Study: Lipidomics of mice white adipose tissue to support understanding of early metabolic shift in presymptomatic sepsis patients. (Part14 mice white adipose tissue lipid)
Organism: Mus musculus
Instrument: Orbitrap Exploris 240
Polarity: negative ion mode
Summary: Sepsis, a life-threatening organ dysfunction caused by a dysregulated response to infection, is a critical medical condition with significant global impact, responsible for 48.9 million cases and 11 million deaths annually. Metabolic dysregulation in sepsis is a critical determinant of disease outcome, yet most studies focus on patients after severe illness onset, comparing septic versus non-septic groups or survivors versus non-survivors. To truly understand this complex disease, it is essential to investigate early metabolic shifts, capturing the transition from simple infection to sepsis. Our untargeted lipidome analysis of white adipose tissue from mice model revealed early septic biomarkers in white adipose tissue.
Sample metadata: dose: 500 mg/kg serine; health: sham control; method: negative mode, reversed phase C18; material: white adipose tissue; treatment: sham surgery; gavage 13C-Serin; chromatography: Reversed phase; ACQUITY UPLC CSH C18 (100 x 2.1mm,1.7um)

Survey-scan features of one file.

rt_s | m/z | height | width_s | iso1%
91 | 563.033 | 1.2e6 | 5 | 44
91 | 591.987 | 8.3e5 | 3 | 47
91 | 462.080 | 7.9e5 | 4 | 21
91 | 225.008 | 5.0e5 | 3 | -
91 | 466.074 | 2.5e5 | 4 | -
91 | 436.132 | 1.7e5 | 3 | -
91 | 417.207 | 1.7e5 | 4 | -
91 | 433.103 | 1.6e5 | 6 | 46
91 | 637.053 | 4.8e5 | 3 | 49
91 | 655.976 | 4.5e5 | 4 | 46
91 | 645.947 | 2.3e5 | 3 | 56
91 | 549.070 | 2.3e5 | 5 | 42
91 | 585.954 | 1.8e5 | 3 | 23
91 | 666.003 | 1.7e5 | 4 | 45
92 | 571.929 | 4.4e5 | 5 | 44
93 | 627.983 | 6.0e5 | 4 | 48
93 | 609.058 | 4.6e5 | 3 | 53
93 | 638.010 | 2.6e5 | 4 | 62
93 | 575.070 | 1.6e5 | 4 | 43
93 | 449.043 | 4.8e5 | 5 | 37
93 | 653.086 | 2.3e5 | 7 | 53
93 | 667.953 | 2.2e5 | 4 | 42
94 | 663.958 | 6.3e5 | 5 | 48
94 | 521.082 | 3.1e5 | 5 | 45
94 | 493.069 | 3.0e5 | 4 | 45
94 | 371.066 | 2.3e5 | 4 | 34
94 | 617.934 | 2.2e5 | 4 | 47
94 | 610.035 | 1.6e5 | 3 | 45
95 | 655.061 | 1.2e6 | 3 | 51
95 | 673.987 | 9.2e5 | 3 | 52
95 | 684.015 | 5.0e5 | 4 | 50
97 | 436.283 | 4.2e5 | 4 | 23
99 | 219.175 | 2.9e5 | 5 | 16
99 | 700.021 | 2.3e5 | 5 | 62
99 | 681.096 | 2.2e5 | 4 | 49
100 | 655.976 | 3.6e5 | 7 | 55
100 | 478.134 | 2.0e5 | 3 | 31
100 | 618.159 | 1.8e5 | 5 | 28
101 | 683.057 | 1.0e6 | 3 | 49
101 | 567.088 | 7.2e5 | 3 | 39
101 | 691.953 | 6.6e5 | 4 | 55
101 | 701.982 | 4.5e5 | 4 | 48
101 | 695.948 | 2.6e5 | 4 | 34
101 | 521.082 | 2.2e5 | 4 | 45
101 | 683.922 | 1.8e5 | 5 | 44
101 | 681.924 | 1.6e5 | 5 | 44
101 | 215.868 | 3.7e5 | 30 | -
103 | 637.054 | 3.3e5 | 6 | 52
103 | 547.092 | 2.7e5 | 4 | 38
103 | 645.947 | 2.2e5 | 7 | 54
103 | 566.017 | 2.1e5 | 4 | 36
103 | 555.988 | 1.7e5 | 4 | 38
103 | 431.123 | 1.7e5 | 4 | 40
103 | 533.040 | 3.7e5 | 3 | 31
103 | 551.965 | 2.2e5 | 3 | 41
103 | 541.936 | 1.7e5 | 4 | 34
103 | 209.834 | 1.7e5 | 28 | -
104 | 207.837 | 4.7e5 | 29 | -
105 | 205.840 | 4.5e5 | 28 | -
107 | 596.009 | 1.3e6 | 9 | 46
107 | 606.038 | 6.1e5 | 7 | 45
107 | 578.086 | 5.5e5 | 9 | -
107 | 219.845 | 6.8e5 | 30 | -
108 | 481.969 | 1.3e6 | 5 | 30
108 | 445.079 | 5.4e5 | 4 | 26
108 | 541.980 | 3.3e5 | 4 | 42
108 | 516.079 | 3.1e5 | 4 | 50
108 | 506.050 | 2.8e5 | 5 | 35
108 | 485.963 | 2.7e5 | 4 | 35
108 | 229.920 | 2.0e5 | 28 | -
108 | 552.009 | 2.0e5 | 5 | 53
108 | 490.003 | 1.8e5 | 5 | 25
109 | 221.842 | 4.5e5 | 30 | -
109 | 655.060 | 3.1e5 | 5 | 45
109 | 673.985 | 2.9e5 | 5 | 39
109 | 440.027 | 2.9e5 | 5 | 42
109 | 217.866 | 2.5e5 | 30 | -
109 | 473.937 | 1.8e5 | 5 | 29
109 | 608.037 | 1.7e5 | 7 | -
109 | 626.002 | 9.6e5 | 5 | 57
109 | 607.077 | 8.0e5 | 5 | 52
109 | 581.994 | 3.7e5 | 4 | 46
109 | 563.069 | 3.5e5 | 4 | 51
109 | 661.979 | 1.9e5 | 4 | 48
109 | 449.043 | 1.8e5 | 5 | 32
109 | 571.965 | 1.8e5 | 3 | 56
109 | 665.954 | 1.7e5 | 5 | 45
109 | 700.021 | 1.7e5 | 7 | 56
109 | 592.022 | 1.7e5 | 4 | 35
110 | 710.050 | 1.7e5 | 7 | 52
111 | 636.031 | 5.9e5 | 5 | 43
111 | 447.063 | 6.1e5 | 5 | 41
111 | 651.107 | 2.8e5 | 4 | 49
111 | 357.013 | 2.6e5 | 5 | 30
112 | 438.059 | 7.7e5 | 4 | 22
112 | 299.026 | 5.9e5 | 3 | -
112 | 448.087 | 2.4e5 | 3 | 22
112 | 442.052 | 2.3e5 | 4 | -
112 | 406.145 | 1.8e5 | 4 | 29
113 | 666.005 | 5.7e5 | 4 | 48
113 | 655.976 | 6.4e5 | 9 | -
113 | 657.974 | 3.9e5 | 5 | 49
114 | 299.002 | 2.3e5 | 31 | -
114 | 225.897 | 2.1e5 | 30 | -
114 | 239.949 | 1.7e5 | 30 | -
114 | 221.025 | 3.7e5 | 30 | 8
114 | 636.349 | 2.8e5 | 5 | 30
114 | 698.319 | 2.6e5 | 5 | 30
114 | 261.892 | 1.6e5 | 28 | -
114 | 766.306 | 1.6e5 | 4 | 37
115 | 256.955 | 6.1e5 | 32 | -
115 | 341.049 | 2.8e5 | 31 | -
115 | 493.242 | 2.6e5 | 30 | -
116 | 229.874 | 1.9e5 | 30 | -
117 | 637.052 | 6.1e5 | 4 | 48
117 | 645.948 | 3.5e5 | 3 | -
117 | 656.977 | 3.2e5 | 8 | -
118 | 577.085 | 1.3e6 | 5 | 39
118 | 596.009 | 9.4e5 | 6 | 41
118 | 585.981 | 5.7e5 | 4 | 39
118 | 647.945 | 2.9e5 | 3 | -
119 | 299.026 | 8.5e5 | 4 | -
119 | 371.066 | 8.2e5 | 4 | 30
119 | 658.004 | 5.3e5 | 8 | -
119 | 678.062 | 4.3e5 | 7 | 70
119 | 669.033 | 4.1e5 | 8 | -
119 | 693.034 | 2.9e5 | 8 | -
119 | 697.047 | 2.1e5 | 6 | -
120 | 695.976 | 8.4e5 | 5 | -
120 | 722.009 | 8.0e5 | 7 | 42
120 | 730.039 | 7.0e5 | 6 | -
120 | 562.131 | 6.6e5 | 5 | 50
120 | 664.060 | 6.4e5 | 3 | 63
120 | 701.086 | 5.6e5 | 6 | 62
120 | 695.109 | 5.3e5 | 5 | 58
120 | 719.090 | 5.3e5 | 4 | 46
120 | 683.006 | 5.2e5 | 8 | 56
120 | 635.059 | 4.9e5 | 5 | 44
120 | 507.121 | 4.7e5 | 3 | -
120 | 623.109 | 4.4e5 | 5 | 56
120 | 606.140 | 3.8e5 | 4 | -
120 | 738.015 | 3.5e5 | 6 | -
120 | 560.134 | 3.0e5 | 4 | -
120 | 714.033 | 2.7e5 | 9 | -
120 | 1159.168 | 2.7e5 | 5 | -
120 | 1158.167 | 2.2e5 | 5 | -
120 | 301.024 | 2.0e5 | 3 | -
120 | 310.931 | 1.9e5 | 22 | -
120 | 666.993 | 1.9e5 | 7 | -
120 | 740.014 | 1.8e5 | 6 | -
120 | 1184.173 | 1.8e5 | 4 | -
120 | 695.031 | 1.8e5 | 6 | -
120 | 300.026 | 1.7e5 | 6 | -
120 | 1169.196 | 1.7e5 | 4 | -
120 | 697.973 | 1.4e6 | 5 | 38
120 | 203.087 | 1.2e6 | 5 | -
120 | 607.137 | 1.1e6 | 5 | 52
120 | 696.977 | 6.5e5 | 4 | -
120 | 1122.191 | 6.5e5 | 4 | 104
120 | 298.047 | 5.0e5 | 4 | -
120 | 203.074 | 4.7e5 | 5 | -
120 | 749.044 | 4.0e5 | 5 | -
120 | 285.065 | 3.6e5 | 3 | -
120 | 667.116 | 3.0e5 | 7 | -
120 | 502.859 | 3.0e5 | 18 | -
120 | 299.044 | 2.9e5 | 6 | -
120 | 201.071 | 2.9e5 | 5 | -
120 | 359.083 | 2.8e5 | 3 | -
120 | 618.058 | 2.6e5 | 4 | -
120 | 625.031 | 2.3e5 | 5 | -
120 | 668.117 | 2.3e5 | 6 | -
120 | 1126.269 | 2.3e5 | 5 | -
120 | 694.109 | 2.1e5 | 7 | -
120 | 1222.176 | 2.0e5 | 3 | -
121 | 561.131 | 1.1e6 | 5 | -
121 | 668.033 | 7.0e5 | 8 | -
121 | 659.005 | 3.1e5 | 8 | -
121 | 748.044 | 3.1e5 | 6 | -
121 | 681.025 | 2.2e5 | 5 | -
121 | 227.492 | 2.1e5 | 4 | -
121 | 616.119 | 2.1e5 | 5 | -
121 | 615.119 | 2.0e5 | 5 | -
122 | 731.039 | 4.1e5 | 7 | 74
122 | 693.134 | 2.9e5 | 3 | -
122 | 810.015 | 2.7e5 | 4 | -
122 | 706.005 | 2.4e5 | 5 | -
122 | 694.035 | 2.3e5 | 8 | -
122 | 703.085 | 2.2e5 | 7 | -
122 | 687.016 | 1.8e5 | 7 | -
122 | 720.011 | 9.4e5 | 7 | 63
122 | 327.233 | 6.7e5 | 4 | 29
122 | 962.290 | 2.0e5 | 2 | 75
122 | 933.337 | 1.8e5 | 2 | -
123 | 523.062 | 1.5e6 | 4 | 47
123 | 490.111 | 6.1e5 | 3 | 22
123 | 889.369 | 3.9e5 | 3 | 67
123 | 474.192 | 3.3e5 | 4 | -
123 | 833.307 | 3.0e5 | 3 | 53
123 | 862.261 | 2.7e5 | 3 | 67
123 | 853.232 | 2.7e5 | 3 | -
123 | 445.238 | 2.2e5 | 3 | -
124 | 727.104 | 3.0e5 | 4 | 55
124 | 852.231 | 2.8e5 | 4 | -
124 | 854.231 | 2.6e5 | 3 | 57
124 | 356.129 | 1.7e5 | 3 | -
124 | 762.057 | 1.6e5 | 8 | -
124 | 712.029 | 3.5e5 | 5 | 70
125 | 702.000 | 3.8e5 | 4 | 60
126 | 341.049 | 1.9e5 | 4 | -
126 | 655.976 | 1.8e5 | 3 | 49
126 | 210.950 | 5.8e5 | 6 | -
126 | 219.845 | 5.0e5 | 5 | -
126 | 596.009 | 4.5e5 | 3 | 45
126 | 577.084 | 4.3e5 | 3 | 53
126 | 221.842 | 3.6e5 | 5 | -
126 | 207.837 | 2.9e5 | 5 | -
126 | 205.840 | 2.9e5 | 5 | -
126 | 585.981 | 2.3e5 | 3 | -
126 | 587.978 | 2.3e5 | 3 | -
126 | 299.002 | 1.7e5 | 5 | -
126 | 229.874 | 1.6e5 | 5 | -
127 | 215.868 | 3.2e5 | 5 | -
127 | 493.242 | 2.2e5 | 5 | -
127 | 606.038 | 2.2e5 | 3 | -
127 | 217.865 | 1.8e5 | 5 | -
127 | 607.039 | 1.6e5 | 2 | 43
128 | 523.061 | 1.1e6 | 3 | 49
128 | 494.105 | 9.3e5 | 3 | 22
128 | 458.128 | 5.2e5 | 3 | 25
128 | 452.139 | 3.8e5 | 3 | -
128 | 488.116 | 1.5e5 | 3 | -
128 | 371.066 | 1.4e6 | 8 | 29
128 | 671.099 | 1.2e6 | 3 | 63
128 | 464.163 | 1.1e6 | 8 | -
128 | 221.025 | 3.0e5 | 15 | -
129 | 595.101 | 1.1e6 | 5 | 53
129 | 417.244 | 5.1e5 | 7 | 25
129 | 429.266 | 2.7e5 | 7 | -
129 | 248.900 | 2.2e5 | 7 | -
129 | 734.106 | 2.2e5 | 7 | 30
129 | 513.226 | 1.5e5 | 7 | -
130 | 339.200 | 8.9e5 | 5 | 22
130 | 297.153 | 7.0e5 | 5 | 20
130 | 735.520 | 6.8e5 | 3 | 48
130 | 604.150 | 6.0e5 | 6 | 30
130 | 265.148 | 5.2e5 | 5 | 14
130 | 277.184 | 4.9e5 | 4 | 11
130 | 672.137 | 4.7e5 | 6 | 29
130 | 429.195 | 4.6e5 | 4 | 29
130 | 365.246 | 4.5e5 | 3 | 23
130 | 291.200 | 3.7e5 | 4 | 19
130 | 683.505 | 3.4e5 | 5 | 33
130 | 440.888 | 3.3e5 | 20 | 8
130 | 495.221 | 2.7e5 | 7 | 30
130 | 305.215 | 2.5e5 | 4 | -
130 | 309.174 | 2.2e5 | 5 | 27
130 | 508.876 | 2.1e5 | 7 | -
130 | 570.846 | 1.9e5 | 24 | -
130 | 997.810 | 1.9e5 | 3 | 63
130 | 734.522 | 1.7e5 | 3 | -
130 | 787.427 | 1.6e5 | 3 | -
130 | 421.226 | 1.0e6 | 5 | 22
130 | 752.510 | 9.9e5 | 4 | 40
130 | 474.192 | 8.5e5 | 6 | 27
130 | 1358.054 | 2.9e5 | 3 | 80
130 | 751.514 | 2.5e5 | 4 | -
130 | 293.179 | 2.4e5 | 5 | -
130 | 725.493 | 2.3e5 | 3 | 43
130 | 740.124 | 1.9e5 | 5 | -
130 | 253.217 | 1.9e5 | 5 | -
130 | 378.918 | 1.6e5 | 8 | -
131 | 373.045 | 4.6e5 | 7 | 33
131 | 320.886 | 2.9e5 | 8 | -
131 | 542.179 | 3.6e5 | 7 | -
131 | 249.978 | 3.3e5 | 16 | -
131 | 431.032 | 2.2e5 | 9 | 46
132 | 803.396 | 3.1e5 | 6 | 57
132 | 465.166 | 2.6e5 | 8 | -
132 | 801.400 | 2.4e5 | 6 | 74
133 | 452.139 | 3.6e5 | 4 | -
133 | 466.160 | 3.5e5 | 8 | 21
133 | 859.345 | 2.5e5 | 3 | 73
133 | 494.105 | 7.6e5 | 5 | 25
133 | 303.233 | 7.6e5 | 3 | 25
133 | 458.128 | 5.0e5 | 5 | 27
133 | 300.026 | 3.9e5 | 3 | -
133 | 1043.173 | 3.5e5 | 3 | 88
133 | 953.122 | 2.7e5 | 2 | 65
133 | 301.023 | 2.2e5 | 4 | -
133 | 477.140 | 2.2e5 | 5 | -
133 | 449.043 | 2.1e5 | 4 | -
133 | 382.145 | 2.1e5 | 5 | 26
133 | 465.207 | 2.0e5 | 3 | -
133 | 474.103 | 2.0e5 | 4 | -
133 | 532.150 | 1.7e5 | 3 | -
133 | 239.949 | 1.7e5 | 8 | -
133 | 513.117 | 1.6e5 | 3 | -
133 | 488.116 | 1.5e5 | 5 | -
134 | 666.005 | 1.0e6 | 4 | 51
134 | 584.078 | 8.4e5 | 3 | 42
134 | 717.104 | 4.1e5 | 4 | 60
134 | 561.055 | 3.3e5 | 4 | 38
134 | 464.074 | 2.8e5 | 3 | 34
134 | 414.059 | 2.1e5 | 5 | -
135 | 655.976 | 1.4e6 | 4 | 52
135 | 637.049 | 1.1e6 | 3 | 49
135 | 680.057 | 3.0e5 | 6 | 58
135 | 493.242 | 2.2e5 | 7 | -
135 | 655.064 | 2.2e5 | 6 | 63
135 | 416.056 | 2.1e5 | 5 | -
135 | 225.897 | 1.9e5 | 8 | -
135 | 670.030 | 5.9e5 | 6 | 41
135 | 645.947 | 5.0e5 | 4 | 46
135 | 256.955 | 4.7e5 | 7 | -
135 | 734.095 | 4.6e5 | 3 | 57
135 | 623.090 | 2.2e5 | 3 | -
135 | 299.002 | 2.0e5 | 5 | -
135 | 649.942 | 2.0e5 | 3 | 33
135 | 591.119 | 1.9e5 | 4 | 54
135 | 229.874 | 1.8e5 | 7 | -
136 | 785.092 | 9.3e5 | 3 | 67
136 | 816.021 | 6.1e5 | 3 | 72
136 | 707.076 | 4.5e5 | 4 | 63
136 | 537.114 | 2.2e5 | 5 | 41
136 | 573.087 | 1.8e5 | 7 | 54
136 | 502.137 | 1.6e5 | 5 | -
137 | 651.105 | 1.1e6 | 5 | 50
137 | 805.993 | 1.0e6 | 4 | 65
137 | 787.066 | 7.5e5 | 3 | 60
137 | 682.035 | 6.7e5 | 3 | 34
137 | 795.964 | 3.2e5 | 3 | 63
137 | 683.057 | 2.8e5 | 4 | 49
137 | 701.981 | 2.2e5 | 3 | 45
137 | 799.959 | 1.6e5 | 3 | 43
137 | 672.005 | 1.3e6 | 3 | 52
137 | 653.080 | 1.1e6 | 4 | 53
137 | 219.845 | 5.6e5 | 6 | -
137 | 210.950 | 5.4e5 | 7 | -
137 | 661.976 | 4.5e5 | 3 | 50
137 | 221.842 | 3.9e5 | 6 | -
137 | 660.000 | 3.1e5 | 5 | 47
137 | 205.840 | 3.0e5 | 6 | -
137 | 215.868 | 2.9e5 | 8 | -
137 | 691.953 | 2.6e5 | 3 | 46
137 | 341.049 | 2.4e5 | 5 | -
138 | 217.865 | 2.3e5 | 8 | -
138 | 229.920 | 1.8e5 | 7 | -
139 | 582.378 | 1.7e5 | 3 | -
139 | 594.014 | 9.3e5 | 3 | -
139 | 645.991 | 5.3e5 | 3 | -
140 | 549.090 | 1.1e6 | 3 | 32
140 | 583.986 | 8.6e5 | 3 | -
140 | 591.137 | 4.9e5 | 2 | -
141 | 524.112 | 1.4e6 | 4 | -
141 | 533.118 | 9.0e5 | 4 | -
141 | 525.112 | 7.9e5 | 3 | -
141 | 534.119 | 5.9e5 | 2 | -
141 | 449.062 | 5.7e5 | 2 | -
141 | 203.074 | 1.3e6 | 5 | -
143 | 223.028 | 1.3e6 | 7 | -
143 | 551.148 | 7.7e5 | 5 | -
143 | 235.926 | 7.6e5 | 6 | -
143 | 413.213 | 7.4e5 | 5 | -
143 | 201.071 | 6.8e5 | 5 | -
143 | 277.184 | 6.6e5 | 3 | -
143 | 227.492 | 4.3e5 | 7 | -
143 | 299.027 | 4.2e5 | 6 | -
143 | 221.889 | 4.0e5 | 5 | -
143 | 675.442 | 1.4e6 | 3 | -
143 | 464.153 | 1.3e6 | 4 | -
143 | 694.366 | 1.2e6 | 3 | -
143 | 684.337 | 9.4e5 | 4 | 48
143 | 265.148 | 8.4e5 | 4 | -
143 | 466.152 | 7.9e5 | 4 | -
143 | 229.920 | 7.1e5 | 3 | -
143 | 288.936 | 7.0e5 | 7 | -
143 | 502.085 | 6.7e5 | 7 | -
143 | 239.949 | 5.7e5 | 4 | -
143 | 242.943 | 5.6e5 | 11 | -
144 | 521.083 | 1.1e6 | 5 | 43
144 | 398.132 | 1.1e6 | 5 | -
144 | 249.978 | 8.1e5 | 4 | -
144 | 484.213 | 7.3e5 | 3 | -
144 | 225.897 | 6.1e5 | 4 | -
144 | 309.174 | 4.7e5 | 2 | -
144 | 372.901 | 4.6e5 | 7 | -
144 | 231.918 | 4.2e5 | 4 | -
145 | 313.079 | 6.1e5 | 7 | -
145 | 297.047 | 4.8e5 | 2 | -
145 | 454.134 | 3.2e5 | 4 | -
145 | 231.932 | 2.5e5 | 3 | -
145 | 731.066 | 7.3e5 | 4 | -
145 | 365.884 | 3.6e5 | 2 | -
145 | 733.066 | 3.5e5 | 3 | -
146 | 707.076 | 7.7e5 | 4 | 60
146 | 785.092 | 6.6e5 | 4 | 62
146 | 408.160 | 6.0e5 | 6 | -
146 | 415.092 | 5.4e5 | 3 | -
146 | 652.043 | 4.8e5 | 3 | 64
146 | 571.111 | 3.3e5 | 3 | -
